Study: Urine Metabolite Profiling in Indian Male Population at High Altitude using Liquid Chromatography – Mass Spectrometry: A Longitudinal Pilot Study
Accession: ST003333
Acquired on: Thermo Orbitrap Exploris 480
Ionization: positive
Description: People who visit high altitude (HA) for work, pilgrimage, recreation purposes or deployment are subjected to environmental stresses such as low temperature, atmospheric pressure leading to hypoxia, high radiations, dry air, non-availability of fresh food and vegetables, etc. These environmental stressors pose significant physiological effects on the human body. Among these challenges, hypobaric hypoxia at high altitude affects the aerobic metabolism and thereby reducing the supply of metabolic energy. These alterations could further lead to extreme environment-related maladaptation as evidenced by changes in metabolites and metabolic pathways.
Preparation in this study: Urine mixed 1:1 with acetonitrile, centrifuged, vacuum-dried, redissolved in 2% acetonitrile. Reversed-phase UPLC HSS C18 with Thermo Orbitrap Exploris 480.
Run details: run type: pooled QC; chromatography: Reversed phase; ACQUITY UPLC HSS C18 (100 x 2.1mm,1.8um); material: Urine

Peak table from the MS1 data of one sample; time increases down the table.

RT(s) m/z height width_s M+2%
367 204.1231 3.0e6 5 -
368 534.3123 1.6e7 5 -
368 245.1497 1.3e7 5 -
368 334.0923 1.1e7 8 -
368 233.1537 6.4e6 11 -
368 427.1966 6.3e6 6 -
368 179.0815 3.6e6 4 -
368 237.1235 3.4e6 5 -
368 173.1173 3.3e6 7 -
368 242.1752 2.5e6 7 -
369 232.1908 1.7e7 5 -
369 464.2494 1.4e7 7 -
369 406.1712 7.2e6 5 -
369 366.1761 6.6e6 8 -
369 451.1638 4.8e6 5 -
369 394.1532 3.8e6 5 -
369 331.1654 3.7e6 4 -
369 399.1653 2.5e6 17 -
370 378.1186 1.7e7 5 -
370 202.0863 1.2e7 5 -
370 424.2180 1.2e7 6 -
370 431.1915 8.4e6 6 -
370 255.1592 7.2e6 7 -
370 569.2706 7.0e6 4 -
370 395.1564 5.2e6 5 -
370 277.1647 4.8e6 5 -
370 419.1663 4.8e6 6 -
370 314.1600 4.6e6 6 -
370 310.2014 4.6e6 4 -
370 420.2231 4.1e6 6 -
370 469.2067 3.9e6 9 -
370 160.0757 3.3e6 4 -
370 382.1321 2.8e6 4 -
370 407.1915 2.6e6 8 -
370 400.1429 2.6e6 5 -
371 266.1751 8.8e6 4 -
371 556.2390 7.0e6 5 -
371 325.1283 5.3e6 5 -
371 344.2433 5.0e6 4 -
371 383.1313 4.5e6 5 -
371 328.1756 3.9e6 8 -
371 401.1809 3.8e6 7 -
371 396.1845 3.3e6 7 -
371 414.1948 3.1e6 5 -
371 360.1655 3.0e6 4 -
371 107.0855 3.0e6 7 -
371 488.2128 2.5e6 5 -
371 275.1313 2.4e6 5 -
372 374.1998 1.2e7 4 -
372 474.1973 1.1e7 5 -
372 361.1495 8.8e6 5 -
372 242.1388 7.3e6 7 -
372 343.1388 5.6e6 7 -
372 319.1265 4.9e6 4 -
372 313.1758 4.2e6 4 -
372 356.1891 4.0e6 5 -
372 206.1209 3.9e6 6 -
372 462.1430 3.3e6 4 -
373 193.0972 1.4e7 5 -
373 374.0848 1.3e7 5 -
373 412.1354 1.2e7 5 -
373 433.2369 1.0e7 5 -
373 465.1619 5.9e6 5 -
373 548.2914 5.0e6 4 -
373 218.0812 3.8e6 5 -
373 423.1982 3.8e6 8 -
373 397.1609 3.6e6 4 -
373 663.3191 2.6e6 5 -
373 130.0651 2.3e7 5 -
373 386.2175 2.0e7 5 -
373 325.1646 7.7e6 5 -
373 411.2016 7.6e6 6 -
373 361.1396 7.3e6 4 -
373 390.2488 6.8e6 4 -
373 487.2177 6.4e6 5 -
373 252.1232 5.1e6 7 -
373 390.0587 4.0e6 5 -
373 177.0910 3.8e6 7 -
373 372.1841 3.5e6 5 -
373 260.1493 2.8e6 6 -
373 174.0549 2.8e6 6 -
373 444.1769 2.6e6 4 -
373 146.0601 2.4e6 5 -
374 429.2123 1.1e7 5 -
374 290.1421 5.8e6 4 -
374 373.1496 4.5e6 4 -
374 311.1854 4.5e6 4 -
374 561.2289 4.3e6 9 -
374 376.1792 3.3e6 6 -
374 163.1118 3.2e6 7 -
374 325.1758 2.8e6 7 -
374 174.1125 2.6e6 6 -
375 392.1554 1.4e7 12 -
375 183.1856 8.9e6 4 -
375 303.1551 5.8e6 5 -
375 480.1869 5.4e6 5 -
375 159.1169 3.0e6 11 -
375 336.1477 2.9e6 5 -
376 130.0498 2.3e7 6 -
376 281.1052 1.6e7 4 -
376 578.3382 1.4e7 4 -
376 129.0659 1.1e7 3 -
376 258.1470 1.1e7 5 -
376 370.2086 9.3e6 5 -
376 147.0764 7.9e6 5 -
376 239.1391 7.3e6 6 -
376 513.2920 7.2e6 4 -
376 466.2648 5.3e6 7 -
376 294.1700 5.2e6 5 -
376 211.1442 4.8e6 5 -
376 280.1543 4.7e6 4 -
376 177.1274 4.2e6 10 -
376 212.1282 4.1e6 9 -
376 137.0597 3.6e6 7 -
376 371.1704 3.5e6 6 -
376 271.2016 3.3e6 4 -
376 285.0056 3.3e6 4 -
376 226.3731 3.2e6 6 -
376 1131.5391 3.2e6 4 -
376 429.2233 3.1e6 4 -
376 101.0709 2.7e6 5 -
376 128.1070 2.6e6 5 -
377 249.0969 5.3e6 4 -
377 295.1054 4.9e6 5 -
377 111.0804 4.0e6 6 -
377 801.6527 3.9e6 4 -
377 253.1798 3.9e6 5 -
377 116.0706 3.7e6 17 -
378 247.0997 1.7e7 5 -
378 306.1735 1.6e7 4 -
378 230.0732 1.3e7 5 -
378 372.2383 1.1e7 6 -
378 360.2131 7.8e6 5 -
378 560.9967 7.6e6 4 -
378 289.1648 4.5e6 7 -
378 237.1849 4.0e6 6 -
378 335.1603 3.0e6 5 -
378 478.1744 2.8e6 4 -
379 608.3853 2.0e7 4 -
379 502.2285 1.2e7 5 -
379 669.2653 1.0e7 4 -
379 296.1493 5.6e6 4 -
379 410.1482 5.4e6 4 -
379 208.0969 4.4e6 6 -
379 234.1159 3.7e6 4 -
379 416.1554 3.6e6 5 -
379 200.1282 3.5e6 5 -
379 332.1528 3.1e6 14 -
380 382.1710 1.1e7 9 -
380 249.1486 9.5e6 8 -
380 260.1857 8.8e6 4 -
380 322.1685 7.4e6 4 -
380 403.1966 6.5e6 7 -
380 433.1132 6.4e6 5 -
380 258.1337 6.3e6 5 -
380 544.1851 5.8e6 4 -
380 248.0919 5.3e6 4 -
380 313.1647 5.3e6 5 -
380 362.1811 5.0e6 5 -
380 245.1384 4.8e6 7 -
380 434.1660 4.7e6 4 -
380 592.3176 4.7e6 4 -
380 222.1126 4.7e6 5 -
380 503.2229 4.3e6 4 -
380 354.1761 4.1e6 6 -
380 166.0863 3.7e6 6 -
380 107.0855 3.7e6 6 -
380 167.0703 3.2e6 6 -
380 372.1114 3.0e6 4 -
380 483.1840 2.7e6 4 -
380 318.1912 2.5e6 10 -
381 185.1173 2.0e7 6 -
381 167.1067 2.0e7 6 -
381 361.1495 1.6e7 5 -
381 638.0252 1.3e7 4 -
381 443.1917 9.7e6 5 -
381 298.1650 4.8e6 4 -
381 383.1315 4.7e6 6 -
381 316.1293 4.6e6 5 -
381 440.2129 3.6e6 8 -
381 425.1816 3.0e6 4 -
382 420.1869 1.7e7 5 -
382 194.0812 1.5e7 5 -
382 119.0491 1.3e7 5 -
382 622.3645 1.1e7 3 -
382 456.1882 8.3e6 4 -
382 387.2016 7.6e6 5 -
382 252.1430 5.3e6 5 -
382 343.1390 4.8e6 7 -
382 259.1653 4.5e6 4 -
382 258.1701 4.1e6 4 -
382 421.1819 3.7e6 8 -
382 395.2544 3.5e6 4 -
382 404.1553 2.6e6 4 -
382 372.2020 2.5e6 4 -
383 218.1210 2.2e7 4 -
383 550.2320 1.7e7 4 -
383 388.2333 1.5e7 5 -
383 384.1479 9.7e6 5 -
383 201.0945 8.3e6 5 -
383 478.1923 6.7e6 9 -
383 325.1283 4.1e6 5 -
383 503.2788 3.2e6 5 -
383 245.1173 2.9e6 4 -
383 522.2086 2.7e6 4 -
383 170.1176 2.6e6 4 -
384 652.4114 1.6e7 4 -
384 374.2540 1.2e7 6 -
384 559.2751 9.1e6 4 -
384 484.2393 5.3e6 6 -
384 554.2234 3.6e6 6 -
385 398.1271 1.1e7 4 -
385 467.1301 1.1e7 4 -
385 333.1368 5.6e6 4 -
385 418.2803 5.2e6 6 -
385 346.1321 4.6e6 12 -
385 151.1118 4.1e6 21 -
385 400.1427 3.9e6 4 -
385 584.1877 3.3e6 7 -
385 279.1228 2.7e6 5 -
386 381.1758 2.2e7 4 -
386 169.1224 2.2e7 6 -
386 230.0732 2.0e7 4 -
386 471.2340 1.7e7 10 -
386 187.1329 1.4e7 4 -
386 297.0905 1.3e7 4 -
386 398.2024 1.2e7 4 -
386 345.1546 1.2e7 5 -
386 464.2130 1.1e7 8 -
386 205.1435 9.1e6 4 -
386 386.1635 7.6e6 5 -
386 403.1579 7.4e6 4 -
386 363.2026 6.6e6 6 -
386 217.1223 5.5e6 9 -
386 141.1274 5.4e6 5 -
386 496.1818 4.7e6 4 -
386 285.1157 4.6e6 4 -
386 292.1581 3.9e6 4 -
386 348.2382 3.1e6 4 -
386 432.3474 3.0e6 8 -
386 252.1596 2.7e6 12 -
387 201.1122 1.6e7 5 -
387 253.1436 1.6e7 9 -
387 435.1613 1.5e7 5 -
387 181.0860 1.4e7 5 -
387 314.1964 1.3e7 5 -
387 163.0754 9.3e6 6 -
387 390.2490 8.9e6 4 -
387 462.1975 8.9e6 6 -
387 199.0966 8.9e6 5 -
387 252.1232 8.7e6 8 -
387 387.1654 8.5e6 6 -
387 183.1016 7.5e6 8 -
387 123.0805 6.6e6 7 -
387 666.3906 6.4e6 4 -
387 291.1315 5.2e6 6 -
387 429.1758 5.1e6 8 -
387 437.1769 4.2e6 5 -
387 251.1392 4.1e6 6 -
387 357.1183 3.9e6 4 -
387 346.1763 3.9e6 5 -
387 449.2025 3.1e6 22 -
387 327.1439 2.5e6 18 -
388 696.4377 9.4e6 4 -
388 446.1484 8.4e6 4 -
388 264.1266 8.0e6 5 -
388 362.1812 8.0e6 7 -
388 311.1967 7.4e6 4 -
388 421.1244 5.8e6 6 -
388 405.1759 5.8e6 10 -
388 170.0601 5.1e6 6 -
388 238.1075 5.1e6 5 -
388 364.1969 4.9e6 7 -
388 446.2024 4.8e6 5 -
388 329.1597 4.7e6 6 -
388 205.0894 3.8e6 6 -
388 411.1651 2.5e6 8 -
389 306.1373 1.0e7 5 -
389 551.1843 9.1e6 5 -
389 399.1667 8.0e6 8 -
389 360.1656 7.9e6 4 -
389 235.1329 7.2e6 31 -
389 219.1380 7.0e6 24 -
389 289.1647 6.4e6 7 -
389 191.0704 6.3e6 4 -
389 360.2384 5.2e6 5 -
389 244.1545 4.9e6 5 -
390 271.2018 2.0e7 4 -
390 298.1650 8.3e6 4 -
390 280.1180 6.6e6 4 -
390 474.1972 5.7e6 13 -
390 206.0812 5.6e6 4 -
390 356.2070 5.2e6 10 -
390 447.2234 3.4e6 7 -
390 476.2130 2.6e6 21 -
390 484.1848 2.6e6 6 -
391 422.2025 1.8e7 13 -
391 476.2679 1.7e7 4 -
391 441.1760 1.6e7 5 -
391 247.1330 1.3e7 5 -
391 265.1435 1.2e7 6 -
391 237.1486 1.2e7 18 -
391 458.2574 1.2e7 4 -
391 288.1629 8.9e6 3 -
391 256.1908 6.9e6 4 -
391 336.1629 6.9e6 4 -
391 416.2646 6.9e6 5 -
391 239.1280 6.7e6 5 -
391 348.1478 6.5e6 9 -
391 510.2355 4.6e6 5 -
391 740.4636 4.5e6 4 -
391 213.1125 3.7e6 13 -
391 400.1606 3.5e6 7 -
391 203.1279 3.5e6 6 -
391 229.1224 3.3e6 5 -
391 449.2386 3.1e6 5 -
391 339.1806 3.0e6 8 -
391 205.1224 2.6e6 19 -
391 155.1431 2.5e6 6 -
392 388.1241 2.2e7 4 -
392 230.0732 2.1e7 4 32
392 267.1592 8.6e6 7 -
392 165.0910 7.7e6 7 -
392 472.2181 6.7e6 4 -
392 195.0652 6.5e6 4 -
392 149.0234 5.6e6 5 -
392 385.1493 5.2e6 8 -
392 352.2121 5.0e6 14 -
392 420.2232 4.6e6 7 -
392 328.1757 4.1e6 12 -
392 353.1708 3.7e6 7 -
392 173.0961 3.1e6 14 -
393 526.2319 2.2e7 4 -
393 648.1956 1.1e7 6 -
393 384.1479 9.4e6 7 -
393 251.1279 7.9e6 8 -
393 279.1592 7.3e6 12 -
393 213.1275 6.6e6 4 -
393 568.2391 6.1e6 5 -
393 247.1079 5.8e6 4 -
393 307.1517 5.4e6 4 -
393 388.1606 4.6e6 4 -
393 185.1325 3.9e6 4 -
393 261.1486 3.5e6 18 -
393 233.1173 3.4e6 25 -
393 588.1745 3.4e6 4 -
393 455.1913 3.3e6 7 -
393 188.0706 3.0e6 6 -
393 157.1012 2.9e6 10 -
394 249.1235 1.1e7 4 -
394 193.1223 9.8e6 23 -
394 287.1491 8.4e6 9 -
394 394.1976 8.4e6 7 -
394 162.0914 8.2e6 4 -
394 297.1698 8.0e6 13 -
394 521.1980 7.6e6 4 -
394 237.1123 7.3e6 4 -
394 289.1161 7.0e6 4 -
394 297.0905 6.7e6 4 -
394 369.2387 6.6e6 5 -
394 618.1852 5.8e6 6 -
394 570.2548 5.3e6 4 -
394 370.1863 4.8e6 6 -
394 260.1493 4.7e6 9 -
394 197.1285 3.7e6 4 -
394 454.2266 3.6e6 7 -
394 338.1786 3.5e6 5 -
394 304.1756 3.4e6 10 -
394 382.2076 3.4e6 9 -
394 225.1235 3.2e6 6 -
394 307.1653 2.9e6 10 -
394 309.1308 2.9e6 5 -
395 278.1058 1.7e7 7 -
395 505.2946 9.5e6 4 -
395 242.1388 9.3e6 6 -
395 160.0757 8.8e6 6 -
395 129.0659 7.3e6 5 -
395 260.0952 5.7e6 7 -
395 480.2233 5.7e6 4 -
395 175.1118 5.3e6 16 -
395 175.1482 4.6e6 5 -
395 147.0765 4.4e6 6 -
395 466.2650 4.4e6 13 -
395 281.1472 3.9e6 5 -
395 423.1978 3.3e6 6 -
395 431.2280 3.0e6 17 -
395 389.2175 2.5e6 6 -
396 347.1703 1.3e7 7 -
396 346.0670 1.2e7 4 -
396 281.1385 9.5e6 5 -
396 311.1492 8.7e6 5 -
396 362.2076 7.9e6 4 -
396 263.1279 6.9e6 5 -
396 153.1274 5.8e6 7 -
396 209.1537 5.8e6 6 -
396 316.1756 5.7e6 7 -
396 370.1685 4.7e6 6 -
396 229.1435 4.6e6 22 -
396 245.1173 4.5e6 7 -
396 289.1106 4.0e6 4 -
